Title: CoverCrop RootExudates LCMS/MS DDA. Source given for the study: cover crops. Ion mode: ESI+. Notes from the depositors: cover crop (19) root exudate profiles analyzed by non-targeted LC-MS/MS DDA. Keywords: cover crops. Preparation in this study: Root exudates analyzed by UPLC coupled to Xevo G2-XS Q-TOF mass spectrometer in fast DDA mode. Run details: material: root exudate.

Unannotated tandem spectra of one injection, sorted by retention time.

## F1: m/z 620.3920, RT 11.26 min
603.317 100
471.344 92
174.005 82
414.219 79
522.181 79
578.203 71
597.701 71
307.086 66
354.805 63
503.287 61
576.896 58
375.713 55
415.729 55
410.129 53
510.431 53
590.885 53
271.982 47
525.183 47

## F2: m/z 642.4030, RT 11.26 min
642.403 100
155.113 16
631.010 11
560.883 11
638.908 11
372.923 10
147.104 9
445.230 9
557.312 9
373.167 8
638.521 8
250.278 8
549.531 8
614.674 8
287.157 8
412.090 8
582.112 8
234.895 7
591.386 7
619.690 7

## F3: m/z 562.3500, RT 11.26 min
284.109 100
439.799 74
393.023 49
238.218 40
363.156 40
310.202 39
395.992 37
481.337 37
394.147 36
247.936 34
252.171 34
511.421 34
224.966 31
388.147 31
444.136 31
476.349 31
224.194 30
131.082 29
320.173 29
419.060 29
421.931 29
437.210 29
393.250 27
120.956 26
226.209 26
259.111 26
261.208 26
351.771 26
366.073 26
439.174 26
506.331 26

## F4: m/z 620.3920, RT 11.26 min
585.440 100
604.376 60
385.176 56
579.308 55
603.102 50
349.256 48
502.356 47
491.118 45
504.308 42
521.356 42
579.238 42
130.103 40
246.171 40
373.121 40
437.275 38
175.040 35
611.866 35
466.882 33
494.348 33
580.372 33
583.871 33
116.918 32
539.934 32
603.220 32
608.291 32
218.922 30
257.115 30
533.231 30
385.184 29

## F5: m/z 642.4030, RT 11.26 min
443.029 100
403.045 55
358.221 52
452.307 48
527.200 45
478.376 44
600.423 42
364.273 35
173.118 32
367.093 32
393.911 32
403.132 32
469.773 32
596.604 32
156.035 30
162.084 30
231.099 30
545.391 30
570.241 30
573.892 30
579.333 30
569.246 29
583.337 29
586.345 29
627.495 29
147.103 27
415.347 27
487.821 27
517.249 27
534.063 27
624.190 27
633.442 27

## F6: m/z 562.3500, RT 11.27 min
511.685 100
480.330 87
237.132 79
516.261 77
521.643 67
200.870 54
495.225 54
436.212 52
165.924 48
239.932 46
544.400 46
439.838 42
532.829 42
521.356 40
162.945 38
363.229 38
428.269 38
522.150 38
274.072 37
363.160 37
439.820 37
524.359 37
249.075 35
268.084 35
349.196 35
427.518 35
518.211 35

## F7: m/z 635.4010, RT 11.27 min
300.983 100
165.099 76
576.528 72
407.173 70
608.368 65
291.193 63
535.249 63
258.032 61
306.289 59
308.159 54
463.333 54
259.170 52
487.390 52
608.274 52
618.118 52
359.132 50
590.171 48
595.113 48
233.176 46
517.770 46
613.878 46
507.652 43
535.915 43
579.319 43
603.411 43
618.343 43
175.133 41
367.261 41
385.190 41
627.361 41
291.157 39
417.094 39

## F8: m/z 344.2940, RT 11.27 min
143.099 100
163.143 72
193.059 61
105.068 49
110.060 46
328.197 46
303.300 45
106.066 42
55.055 40
289.154 39
286.155 37
177.156 31
306.230 31
161.034 30
257.134 30
259.157 30
267.169 30
174.127 28
177.074 28
95.079 27
111.048 27
202.162 27
229.107 27
259.126 27
308.234 27
323.233 27
326.288 27

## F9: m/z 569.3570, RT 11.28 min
149.145 100
234.164 95
400.853 82
371.235 71
416.255 70
358.748 59
495.237 52
277.237 50
513.217 46
471.916 43
551.513 43
385.187 41
428.240 39
287.210 38
366.831 38
116.086 36
393.061 36
528.446 36
112.115 34
167.136 34
133.091 32
249.243 32
401.154 32
449.331 32

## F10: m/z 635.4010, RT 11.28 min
635.401 100
572.002 4
487.057 4
590.449 3
508.695 3
626.827 3
179.109 2
463.001 2
115.077 2
147.119 2
164.924 2
205.154 2
437.979 2
572.749 2
542.204 2
89.060 2
378.988 2
389.670 2
431.280 2
505.337 2
570.006 2
607.375 2

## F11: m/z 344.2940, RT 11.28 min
344.296 100
217.216 30
284.302 24
269.153 21
118.071 19
229.152 19
291.218 19
237.131 18
151.053 17
170.111 17
241.092 16
203.043 16
203.098 16
225.169 16
306.232 16
209.080 15
189.893 14
303.120 14
181.083 13
271.199 13
303.181 13
337.816 13

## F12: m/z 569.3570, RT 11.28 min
288.845 100
177.112 93
121.113 68
533.408 67
117.096 63
399.405 46
371.225 45
443.185 34
467.310 32
337.100 30
553.466 30
133.082 29
237.151 29
175.134 28
327.204 28
386.177 28
529.177 28
532.587 28
419.262 26
446.256 26
89.039 25
161.017 25
433.233 25
388.847 24
495.084 24
514.278 24
530.381 24

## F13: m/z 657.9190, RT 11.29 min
99.089 100
176.999 69
490.859 68
618.038 61
355.755 59
523.311 47
177.100 41
250.920 41
358.228 35
415.269 35
258.824 32
379.069 32
262.932 31
157.125 30
175.134 30
297.843 30
623.463 28
133.084 25
319.182 25
386.228 25
461.727 25
528.270 25
621.474 25
640.426 25
160.115 23
200.141 23
487.693 23
488.335 23
115.080 22
383.259 22
499.281 22
616.444 22

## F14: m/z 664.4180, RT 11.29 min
622.242 100
493.160 64
635.420 62
282.174 60
582.412 57
618.385 53
182.051 47
160.057 43
363.791 43
394.101 43
441.203 43
581.180 43
530.425 40
578.677 40
93.067 38
338.069 38
486.130 38
597.055 38

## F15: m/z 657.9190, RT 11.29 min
657.912 100
508.178 15
572.370 9
309.247 8
379.249 7
587.206 7
488.204 7
509.951 6
629.422 6
604.658 6
213.181 6
348.086 5
479.001 5
351.858 5
554.757 5
77.039 5
212.093 5
402.813 5
574.233 5
281.234 4
345.240 4
614.878 4
571.829 4
615.356 4
117.096 4
299.813 4
408.200 4
439.173 4
215.142 4
234.163 4
340.981 4
344.974 4
89.059 3
327.198 3
441.836 3
618.447 3

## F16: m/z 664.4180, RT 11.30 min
655.318 100
245.048 86
637.355 79
374.220 66
452.220 54
250.156 51
436.218 43
521.817 37
340.256 36
635.422 36
635.911 36
176.123 33
547.507 31
608.343 29
413.183 27
653.340 27
219.157 26
421.342 26
463.701 26
635.397 26
647.338 26

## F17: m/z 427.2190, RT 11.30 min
301.139 100
189.021 23
171.014 14
302.154 13
386.190 12
127.116 10
171.005 10
369.310 9
369.293 7
278.091 5
171.000 5
197.165 5
302.140 5
315.171 5
315.204 4
387.169 4
407.500 4
148.937 4
311.299 4
127.109 3
179.146 3
57.031 3
328.908 3
95.051 3
386.257 3
237.178 2
299.875 2
344.266 2
128.111 2
301.875 2
80.946 2
110.104 2
167.106 2
301.262 2
315.126 2
315.162 2

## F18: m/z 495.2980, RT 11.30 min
445.275 100
445.776 78
175.137 49
379.785 45
170.101 41
107.969 35
267.060 32
462.277 32
261.091 29
234.080 28
337.196 27
281.180 26
409.765 26
477.073 26
448.767 25
89.065 24
265.111 24
316.076 24
454.201 24
336.229 22
180.908 21
329.020 21
252.941 20
375.792 20
280.258 19
409.249 19
455.189 19
479.343 19
93.071 18
349.207 18
390.991 18
433.146 18

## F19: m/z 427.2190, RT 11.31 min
301.142 100
189.018 35
301.155 30
171.003 12
302.144 10
315.128 8
189.091 7
114.099 5
127.113 5
386.189 4
171.016 4
315.117 4
146.098 4
301.119 4
292.262 4
386.178 4
302.156 3
123.081 3
168.107 3
387.068 3
132.988 3
275.120 3
291.168 2
410.308 2
387.291 2
409.296 2
100.119 2
387.158 2
369.296 2
388.181 2

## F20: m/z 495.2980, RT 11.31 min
445.292 100
71.090 64
357.157 60
235.141 56
408.251 56
332.223 53
418.229 53
419.250 53
435.786 51
142.933 49
467.322 49
295.177 47
158.029 44
283.176 44
303.186 44
321.023 44
467.282 44
350.185 42
445.770 42
469.140 42
158.968 40
238.131 40
278.119 40
279.087 40
352.303 40
440.810 40
450.364 40
477.042 40

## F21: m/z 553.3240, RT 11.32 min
341.202 100
371.238 60
293.118 58
273.054 53
313.273 53
329.122 45
199.992 44
413.215 44
277.202 40
115.090 36
135.118 36
145.119 36
333.242 36
454.343 36
175.125 35
178.116 35
454.264 35
274.975 33
453.792 33
472.293 33

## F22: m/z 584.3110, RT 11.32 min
311.296 100
527.179 96
199.170 57
227.204 50
133.095 42
191.138 40
387.161 32
199.151 27
363.981 26
255.231 20
319.796 19
59.050 18
103.074 18
352.685 18
414.277 18
428.875 18
494.299 18
521.172 18
544.188 18
255.243 17
268.157 17
311.282 17
89.063 16
213.033 16
248.120 16
250.125 16
386.325 16
413.356 16

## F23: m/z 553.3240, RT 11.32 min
553.329 100
335.210 23
233.172 21
433.284 19
351.125 19
534.090 17
509.271 13
349.831 12
131.071 11
476.817 11
269.086 11
237.039 10
418.942 10
145.066 10
430.716 10
250.153 9
160.006 9
89.057 8
282.964 8
406.210 8
512.146 8

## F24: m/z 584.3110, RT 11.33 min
311.299 100
199.162 74
534.337 70
430.842 67
133.094 65
539.236 61
301.079 53
324.230 53
480.431 53
543.346 51
240.262 44
176.021 42
236.177 40
373.059 40
385.191 40
397.306 40
359.168 37
371.231 37
429.177 37
75.046 35
301.281 35
311.284 35
510.222 35
540.227 35
584.312 35
89.060 33
199.178 33
290.115 33
213.226 32
304.895 32
432.363 32

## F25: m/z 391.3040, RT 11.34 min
164.114 100
285.091 67
251.192 55
100.961 46
274.110 42
221.013 38
352.274 38
135.121 35
136.076 35
137.059 35
332.162 30
113.120 29
134.102 29
165.072 29
228.129 29
345.302 29
351.248 29
375.192 29
363.257 28
173.077 26
241.170 26
288.129 26

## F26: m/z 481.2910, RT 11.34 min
87.047 100
297.270 75
156.064 73
347.156 65
157.057 62
326.127 60
133.086 56
333.227 44
463.349 44
184.074 43
270.853 43
406.280 41
176.034 38
282.047 38
107.962 37
146.061 37
446.325 32
302.084 30
357.102 30
439.258 30
133.092 29
204.046 29
214.087 29
278.112 29
327.159 29
422.291 29
441.303 29

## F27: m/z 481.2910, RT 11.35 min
441.309 100
89.062 77
166.110 75
421.282 50
133.085 42
318.162 32
369.159 25
337.182 23
340.991 21
210.147 20
213.069 20
317.147 18
86.066 18
221.138 17
244.097 17
121.107 16
281.241 16
140.064 15
152.107 15
173.080 15
313.271 15
320.171 15
446.367 15
255.137 14
265.968 14
339.125 14
441.268 14
442.746 14
462.054 14
195.116 13
317.157 13
440.322 13
97.100 13
169.047 13
228.184 13

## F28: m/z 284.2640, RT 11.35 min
172.170 100
228.232 62
95.085 15
202.129 14
81.074 14
82.077 12
102.095 12
67.056 11
197.129 11
242.288 10
147.075 9
147.085 9
256.115 9
128.151 9
266.194 8
147.114 8
136.084 8
214.071 8
214.127 8
282.220 8
258.092 7
96.087 7
119.084 7
241.087 7
257.142 7
60.042 7
174.879 6
60.047 6
83.083 6
119.092 6
171.122 6
173.175 6
158.143 5
173.164 5
186.045 5
200.138 5

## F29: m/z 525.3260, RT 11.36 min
133.085 100
256.261 95
256.252 90
239.043 78
490.276 75
235.140 67
254.904 65
463.330 65
395.319 62
483.289 62
297.269 61
192.992 60
356.205 60
354.342 57
383.276 57
384.198 53
200.861 50
310.219 50
507.299 50
117.088 47
364.189 47
157.996 45
177.091 45
177.102 45
188.166 45
239.153 45
254.823 45
297.279 45
399.162 45
444.805 45

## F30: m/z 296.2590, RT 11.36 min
214.216 100
215.221 21
256.269 15
256.260 7
116.106 3
97.074 3
102.087 3
135.078 3
81.064 3
88.075 3
135.115 3
100.079 2
214.193 2
89.081 2
257.255 2
